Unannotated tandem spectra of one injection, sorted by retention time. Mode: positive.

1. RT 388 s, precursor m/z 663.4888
strong (>30%): 439.204 495.268 551.329
medium (5-30%): 383.143 384.149 440.207 496.271 552.334 607.388 608.398

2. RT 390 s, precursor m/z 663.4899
strong (>30%): 383.140 439.205 495.270 496.271 551.329 607.387
medium (5-30%): 440.209 552.335 553.332 608.395

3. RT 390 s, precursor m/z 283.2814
strong (>30%): 226.099
medium (5-30%): 92.052 93.070 95.085 149.134 163.121 183.073 186.059 223.102 227.105

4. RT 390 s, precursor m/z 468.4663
strong (>30%): 311.296 368.354
medium (5-30%): 83.085 234.191 312.296 314.108 316.111 328.323 369.355 370.352

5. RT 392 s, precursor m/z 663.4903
strong (>30%): 439.203 495.268 551.328
medium (5-30%): 327.083 383.141 496.272 552.328 607.391 608.396 661.486

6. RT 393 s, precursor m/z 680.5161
strong (>30%): 439.199 495.265 496.267 551.330 607.391 608.401 663.445
medium (5-30%): 383.150 552.334 554.183

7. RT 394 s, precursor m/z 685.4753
strong (>30%): 323.199 401.013 410.165 440.218 496.276 497.260 552.320 553.324 572.823 627.299

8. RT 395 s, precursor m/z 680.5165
strong (>30%): 495.265 551.328 607.391 663.452
medium (5-30%): 383.149 439.205 440.210 496.270 552.330 608.396

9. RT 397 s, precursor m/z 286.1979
strong (>30%): 175.061 186.060 187.062
medium (5-30%): 146.067 159.070 174.087 188.065 200.074 284.209 284.296

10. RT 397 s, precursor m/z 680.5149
strong (>30%): 495.260 496.259 551.325 552.329 607.391
medium (5-30%): 383.139 439.204 553.335 608.411 663.436

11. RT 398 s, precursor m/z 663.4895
strong (>30%): 439.204 495.265 496.270 551.327
medium (5-30%): 327.079 383.139 440.207 552.331 607.385 608.400

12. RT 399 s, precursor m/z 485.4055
strong (>30%): 117.073 195.176 219.184 281.123 384.155 385.234 448.333 482.469

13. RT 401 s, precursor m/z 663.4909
strong (>30%): 439.202 495.268 551.330
medium (5-30%): 327.080 383.144 440.204 496.268 552.332 607.392 608.396

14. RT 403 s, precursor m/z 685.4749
strong (>30%): 144.083 236.156 441.203 463.234 552.342 584.970 608.397 609.405 610.384 677.582

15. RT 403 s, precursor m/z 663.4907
strong (>30%): 439.205 495.270 551.332
medium (5-30%): 383.142 384.145 440.209 496.272 552.337 607.393 608.399

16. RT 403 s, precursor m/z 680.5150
strong (>30%): 439.207 495.269 496.271 551.332 607.398
medium (5-30%): 383.141 552.332 608.395 663.457 664.458

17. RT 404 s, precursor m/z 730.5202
strong (>30%): 685.437 686.441 687.442
medium (5-30%): 688.446
weak (<5%): 177.146 265.166 318.178 419.226 704.443 721.714

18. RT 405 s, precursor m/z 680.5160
strong (>30%): 439.203 495.268 551.332 607.389
medium (5-30%): 383.140 440.217 496.285 552.335 608.385 663.447

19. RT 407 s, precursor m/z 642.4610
strong (>30%): 119.089 177.120 288.199 378.208 380.181 410.231 471.086 639.339

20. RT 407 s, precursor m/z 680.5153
strong (>30%): 439.202 495.269 496.275 551.326 552.332 607.397
medium (5-30%): 383.140 440.204 608.405 663.457

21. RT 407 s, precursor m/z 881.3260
strong (>30%): 471.110 473.106
medium (5-30%): 172.115 217.109 218.120 268.026 286.033 472.112 474.113 475.113

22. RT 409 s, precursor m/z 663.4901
strong (>30%): 383.144 439.205 495.269 551.332
medium (5-30%): 327.081 384.146 440.207 496.271 552.334 607.394

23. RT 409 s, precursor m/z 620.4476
strong (>30%): 146.099 166.092 177.129 240.971 377.217 409.160 568.470 577.329 579.328 617.472

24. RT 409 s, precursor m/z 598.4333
strong (>30%): 73.039 166.084 222.148 289.149 341.900 368.356 471.308 528.428 557.431 596.298

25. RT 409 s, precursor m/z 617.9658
strong (>30%): 97.104 166.096 177.112 240.960 375.226 378.208 498.420 577.334 614.896 615.449

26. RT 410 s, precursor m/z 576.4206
strong (>30%): 102.071 116.017 124.085 144.080 233.032 261.170 283.147 377.192 511.381 543.277

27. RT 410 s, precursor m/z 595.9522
strong (>30%): 177.120 186.148 334.737 391.184 472.332

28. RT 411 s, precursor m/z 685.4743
strong (>30%): 113.134 228.211 440.235 496.261 497.276 498.261 620.405 629.567 664.429 683.432

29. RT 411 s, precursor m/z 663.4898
strong (>30%): 439.201 495.265 551.327
medium (5-30%): 327.080 383.140 440.210 496.269 552.329 607.388 608.391

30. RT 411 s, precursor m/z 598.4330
strong (>30%): 89.058 198.233 200.095 393.214 421.236 427.289 507.294 513.391 515.365 596.241

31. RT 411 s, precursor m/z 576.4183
strong (>30%): 133.089 166.091 177.128 255.223 334.187 347.187 517.407 537.300 560.276 573.452

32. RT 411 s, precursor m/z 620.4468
strong (>30%): 166.091 177.111 240.957 243.121 283.189 284.187 467.315 517.407 577.341 578.341

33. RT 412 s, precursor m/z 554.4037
strong (>30%): 102.096 184.169 244.126 299.363 365.266 421.236 469.356 550.614 551.625 552.634

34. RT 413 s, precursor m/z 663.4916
strong (>30%): 439.204 495.266 551.328
medium (5-30%): 383.143 384.143 440.204 496.268 552.332 607.390 608.392

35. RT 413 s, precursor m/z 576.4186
strong (>30%): 133.089 168.937 188.949 221.141 242.952 300.157 377.206 421.250 437.227 469.660

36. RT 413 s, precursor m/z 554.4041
strong (>30%): 73.033 144.079 192.178 287.193 298.332 299.341 377.222 387.233 550.644 551.630

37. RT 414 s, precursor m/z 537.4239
strong (>30%): 204.018 260.196 286.178 320.215 440.967 534.355 534.454

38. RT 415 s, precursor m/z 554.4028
strong (>30%): 550.645 551.629 552.630
medium (5-30%): 298.339 333.201 391.184 533.966

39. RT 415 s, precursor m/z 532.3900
strong (>30%): 82.049 89.008 102.071 116.075 178.174 189.072 281.198 350.176 463.261 515.411

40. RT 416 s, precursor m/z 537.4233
strong (>30%): 533.893 534.364

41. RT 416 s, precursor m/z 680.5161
strong (>30%): 439.202 495.268 496.271 551.326 607.395
medium (5-30%): 327.085 383.135 440.208 552.339 663.449

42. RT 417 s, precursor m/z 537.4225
strong (>30%): 188.074 258.155 286.190 495.301 496.336

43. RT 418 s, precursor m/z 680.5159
strong (>30%): 439.208 495.267 496.263 551.323 552.337 607.388 608.396
medium (5-30%): 383.149 440.198 663.462

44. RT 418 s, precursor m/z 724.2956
strong (>30%): 685.439
medium (5-30%): 495.266 551.326 607.396 683.230 685.230 686.439
weak (<5%): 439.210 608.403 684.231

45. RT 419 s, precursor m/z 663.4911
strong (>30%): 439.205 495.268 551.331
medium (5-30%): 327.081 383.141 440.210 496.271 552.333 607.396 608.395

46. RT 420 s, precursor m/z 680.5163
strong (>30%): 439.210 495.269 551.327 607.399 663.458
medium (5-30%): 383.139 496.271 552.322 608.393 664.445

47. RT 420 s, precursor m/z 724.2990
strong (>30%): 685.441
medium (5-30%): 495.269 551.332 607.393 683.239 686.447
weak (<5%): 439.204 496.271 552.336 685.232

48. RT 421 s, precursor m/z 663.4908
strong (>30%): 383.143 439.205 495.270 551.333 607.395
medium (5-30%): 327.082 440.208 496.270 552.333 608.394

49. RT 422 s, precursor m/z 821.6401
strong (>30%): 161.112 313.365 488.333
medium (5-30%): 155.164 162.051 162.124 488.827 495.266 685.431 686.450

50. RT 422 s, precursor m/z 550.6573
strong (>30%): 298.355 299.350
medium (5-30%): 260.095 279.172 363.249 507.297

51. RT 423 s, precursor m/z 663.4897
strong (>30%): 439.203 495.266 551.327
medium (5-30%): 327.080 383.141 440.204 496.271 552.333 607.392 608.392

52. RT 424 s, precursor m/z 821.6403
strong (>30%): 158.099 158.152 160.109 161.106 162.131 466.531 481.441 488.325 490.327 685.481

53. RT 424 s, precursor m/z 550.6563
strong (>30%): 298.349 511.297
medium (5-30%): 227.201 343.326 377.178 507.306 533.965 547.318 548.603 548.869

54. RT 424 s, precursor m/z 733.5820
strong (>30%): 83.091 135.119 170.199 303.269 393.312 395.334 471.099 490.087 661.353 689.428

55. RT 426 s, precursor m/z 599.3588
strong (>30%): 122.098 173.156 260.166 262.175 309.136 396.381 423.347 443.341 583.352 596.450

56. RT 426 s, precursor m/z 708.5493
strong (>30%): 495.266 551.327 607.391
medium (5-30%): 439.200 496.263 552.338 608.398 663.453 705.507 706.490

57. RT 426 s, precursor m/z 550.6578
strong (>30%): 298.347
medium (5-30%): 85.107 191.155 273.260 297.327 329.185 412.363 509.315 511.784 548.626

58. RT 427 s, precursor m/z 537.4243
strong (>30%): 172.117 173.113 193.027 199.168 223.013 286.179 333.135 369.208 471.112 535.527

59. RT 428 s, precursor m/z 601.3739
strong (>30%): 312.078 599.335
medium (5-30%): 202.047 250.188 352.301 424.107 582.028 598.914 599.541

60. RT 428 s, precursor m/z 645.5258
strong (>30%): 601.342 602.345
medium (5-30%): 314.278 335.331 537.392 599.208 603.353 611.406 628.353 642.298

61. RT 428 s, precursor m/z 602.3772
strong (>30%): 233.158 235.050 249.151 538.392 599.321 600.323
medium (5-30%): 303.146 537.389 585.477 587.221

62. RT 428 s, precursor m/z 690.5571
strong (>30%): 686.447 687.445
medium (5-30%): 286.168 394.239 439.243 449.224 538.466 647.315 685.431 688.439

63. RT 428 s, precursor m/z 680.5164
strong (>30%): 439.202 495.272 551.327 607.394 608.398
medium (5-30%): 363.171 496.268 552.325 553.348 663.453

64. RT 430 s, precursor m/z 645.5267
strong (>30%): 284.261 601.337
medium (5-30%): 130.171 260.175 471.110 474.173 537.370 573.492 602.328 642.408

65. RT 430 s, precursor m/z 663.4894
strong (>30%): 383.134 439.198 495.259 551.329
medium (5-30%): 311.300 440.200 496.265 552.329 607.391 608.390

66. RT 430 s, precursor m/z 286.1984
strong (>30%): 146.057 175.065 186.059 188.071
medium (5-30%): 103.058 147.074 187.057 200.069 202.087 260.802

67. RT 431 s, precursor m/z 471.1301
strong (>30%): 469.387
medium (5-30%): 116.054 172.112 175.148 288.035
weak (<5%): 119.088 173.129 174.120 276.291 350.054

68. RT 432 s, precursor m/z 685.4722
strong (>30%): 198.115 255.242 286.174 359.211 383.128 397.305 497.265 551.302 610.708 683.489

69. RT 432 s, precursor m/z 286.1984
strong (>30%): 175.064 186.056 188.065
medium (5-30%): 146.066 162.057 174.056 177.186 187.054 198.088 202.095

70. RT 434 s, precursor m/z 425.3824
strong (>30%): 423.322
medium (5-30%): 177.161 325.239 407.296 408.296
weak (<5%): 326.206 339.226 352.226 368.340 422.904

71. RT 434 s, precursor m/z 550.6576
strong (>30%): 298.342
medium (5-30%): 121.099 222.108 224.871 251.044 296.333 299.350 325.159 345.252 548.596

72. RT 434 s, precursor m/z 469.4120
strong (>30%): 116.059 154.164 172.113 180.185 431.341 467.431
medium (5-30%): 133.103 136.075 179.126 266.109

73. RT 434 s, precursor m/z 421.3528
strong (>30%): 135.118 150.029 161.150 289.204 407.291
medium (5-30%): 157.098 165.172 172.107 393.275 419.170

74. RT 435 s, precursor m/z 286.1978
strong (>30%): 175.064 186.054 188.070
medium (5-30%): 146.065 159.069 174.057 187.051 200.068 203.089 227.113

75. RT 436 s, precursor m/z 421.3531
strong (>30%): 110.097 138.090 149.024 253.129 286.987 336.182 352.239 393.281 397.255 407.303

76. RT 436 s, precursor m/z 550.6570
strong (>30%): 130.164 298.344 548.591
medium (5-30%): 138.128 258.143 272.164 299.351 300.267 481.795 547.409

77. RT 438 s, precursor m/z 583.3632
strong (>30%): 131.089 288.187 483.349 497.258 498.289 511.363 560.818 565.370 580.447

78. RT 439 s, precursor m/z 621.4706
strong (>30%): 288.111 302.170 311.301 388.287 389.154 487.562 505.287 583.321 601.358 619.502

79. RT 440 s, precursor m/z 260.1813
strong (>30%): 146.060 147.071 175.063 189.079
medium (5-30%): 156.077 176.064 184.073 188.064 235.136 258.143

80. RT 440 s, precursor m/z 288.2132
strong (>30%): 175.063 186.057 286.182
medium (5-30%): 130.069 147.062 172.107 176.080 188.077 201.078 202.082

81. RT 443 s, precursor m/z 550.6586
strong (>30%): 112.085 171.147 195.986 254.042 296.325 299.350 300.962 389.291 399.213 508.469

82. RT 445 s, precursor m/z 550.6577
strong (>30%): 251.040 299.347 307.110 369.248 379.161 441.213 497.272
medium (5-30%): 296.349 298.335 310.122

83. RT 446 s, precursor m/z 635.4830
strong (>30%): 138.032 185.106 260.167 341.264 347.176 363.228 509.307 609.439 631.443 632.424

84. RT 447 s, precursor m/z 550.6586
strong (>30%): 235.246 298.352 412.209 420.245
medium (5-30%): 299.364 497.288 547.364 548.654

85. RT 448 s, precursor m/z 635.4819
strong (>30%): 90.979 342.264 501.953 509.320 631.440 632.770 633.431

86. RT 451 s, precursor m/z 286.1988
strong (>30%): 175.065 186.051 188.073 200.068
medium (5-30%): 142.074 147.074 174.054 251.308 267.287 284.319

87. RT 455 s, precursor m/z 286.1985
strong (>30%): 175.064 186.055 284.335
medium (5-30%): 130.063 162.067 187.064 188.070 200.069 214.128 273.218

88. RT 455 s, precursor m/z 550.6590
strong (>30%): 179.179 296.339 298.349 312.180 315.228 405.263 481.265 503.441 548.736
medium (5-30%): 547.626

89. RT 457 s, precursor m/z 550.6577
strong (>30%): 313.184
medium (5-30%): 298.348
weak (<5%): 263.198 299.353 300.374 312.917 314.179 328.112 383.282 548.513

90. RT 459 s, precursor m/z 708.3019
strong (>30%): 667.241
medium (5-30%): 279.107 384.093 651.206 652.205 668.242 669.236 670.244 671.218 685.233

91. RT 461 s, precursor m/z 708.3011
strong (>30%): 667.239 668.236
medium (5-30%): 299.025 315.057 317.029 333.064 383.085 651.201 669.225 670.227

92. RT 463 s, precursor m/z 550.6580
strong (>30%): 259.252 298.347 313.183
medium (5-30%): 288.192 299.348 314.176 419.278 439.190 548.372 548.631

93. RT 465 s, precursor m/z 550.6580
strong (>30%): 277.236 298.343 548.601
medium (5-30%): 296.327

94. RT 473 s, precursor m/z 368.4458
strong (>30%): 133.089 231.167 343.113

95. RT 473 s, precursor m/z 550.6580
strong (>30%): 296.333 298.348
medium (5-30%): 270.306 283.167 299.348 436.348 437.387 547.938

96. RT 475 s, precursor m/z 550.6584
strong (>30%): 298.352 518.395
medium (5-30%): 270.192 296.350 299.353 380.181 413.413 443.287 505.431 511.395

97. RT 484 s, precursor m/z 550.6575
strong (>30%): 71.085 118.068 216.091 291.193 296.333 297.330 298.350 299.352 347.116 349.186

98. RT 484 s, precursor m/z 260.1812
strong (>30%): 145.053 147.071 159.070 174.062 175.068 186.060 188.071 200.989 202.093 258.155

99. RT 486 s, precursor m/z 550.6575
strong (>30%): 298.348 299.349
medium (5-30%): 283.243 511.452 547.905 548.600

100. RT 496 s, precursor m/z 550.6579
strong (>30%): 263.124 298.344 299.347 300.344 548.602
medium (5-30%): 186.086 414.344 532.462 548.226

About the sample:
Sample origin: Pseudomonas aeruginosa
Acquired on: microTOF LC
Sample: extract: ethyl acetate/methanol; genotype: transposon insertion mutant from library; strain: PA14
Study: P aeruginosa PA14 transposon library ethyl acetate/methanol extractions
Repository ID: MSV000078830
